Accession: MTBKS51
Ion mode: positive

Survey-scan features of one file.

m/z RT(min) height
471.343 15.62 4.5e1
397.331 15.62 4.4e1
351.261 15.62 3.6e1
702.675 15.62 3.6e1
584.488 15.63 1.4e2
634.601 15.63 1.1e2
582.577 15.63 1.0e2
479.418 15.63 9.9e1
512.392 15.63 9.5e1
589.532 15.63 9.1e1
503.418 15.63 7.2e1
676.641 15.63 7.0e1
513.401 15.63 6.7e1
501.385 15.63 6.1e1
616.443 15.63 6.1e1
542.548 15.63 5.6e1
363.276 15.63 4.9e1
458.454 15.63 4.0e1
353.285 15.63 3.9e1
302.897 15.63 3.5e1
584.481 15.64 1.1e2
581.556 15.64 9.0e1
595.581 15.64 8.3e1
635.598 15.64 8.2e1
335.276 15.64 8.1e1
619.578 15.64 6.8e1
647.603 15.64 6.2e1
500.504 15.64 5.6e1
659.491 15.64 5.0e1
511.377 15.64 4.3e1
313.238 15.64 3.7e1
636.618 15.64 1.1e2
384.341 15.64 7.3e1
746.549 15.64 7.1e1
447.351 15.64 6.7e1
437.367 15.64 6.3e1
528.537 15.64 6.3e1
610.504 15.64 5.8e1
611.601 15.64 5.5e1
420.339 15.64 4.6e1
336.291 15.64 4.3e1
291.251 15.64 4.1e1
366.308 15.65 8.5e1
660.608 15.65 8.2e1
557.462 15.65 8.1e1
467.414 15.65 8.1e1
633.591 15.65 7.9e1
477.411 15.65 7.5e1
459.339 15.65 6.3e1
647.613 15.65 6.1e1
672.623 15.65 5.2e1
415.294 15.65 4.9e1
700.653 15.65 4.0e1
553.414 15.65 4.0e1
533.464 15.66 1.1e2
450.394 15.66 1.0e2
100.013 15.66 5.7e1
368.308 15.66 4.6e1
471.457 15.66 4.6e1
660.481 15.66 3.7e1
568.557 15.67 1.4e2
542.426 15.67 1.2e2
454.426 15.67 1.2e2
593.556 15.67 1.0e2
609.593 15.67 8.4e1
421.342 15.67 6.5e1
670.273 15.67 6.4e1
637.615 15.67 5.7e1
141.956 15.67 4.6e1
354.287 15.67 4.5e1
571.465 15.68 1.1e2
555.548 15.68 8.2e1
380.316 15.68 6.7e1
384.336 15.68 6.5e1
617.444 15.68 4.3e1
165.991 15.68 3.4e1
500.409 15.69 5.2e1
689.656 15.69 3.7e1
519.457 15.69 1.2e2
644.577 15.69 9.6e1
626.551 15.69 9.2e1
623.580 15.69 7.1e1
474.397 15.69 5.9e1
489.318 15.69 5.5e1
659.483 15.69 5.3e1
493.438 15.70 1.2e2
465.397 15.70 1.1e2
630.577 15.70 1.1e2
456.438 15.70 1.0e2
603.549 15.70 1.0e2
545.463 15.70 9.7e1
531.451 15.70 9.2e1
284.910 15.70 9.1e1
477.403 15.70 8.4e1
617.550 15.70 8.3e1
487.370 15.70 7.6e1
142.992 15.70 5.4e1
612.523 15.71 1.1e2
664.629 15.71 7.9e1
460.374 15.71 5.9e1
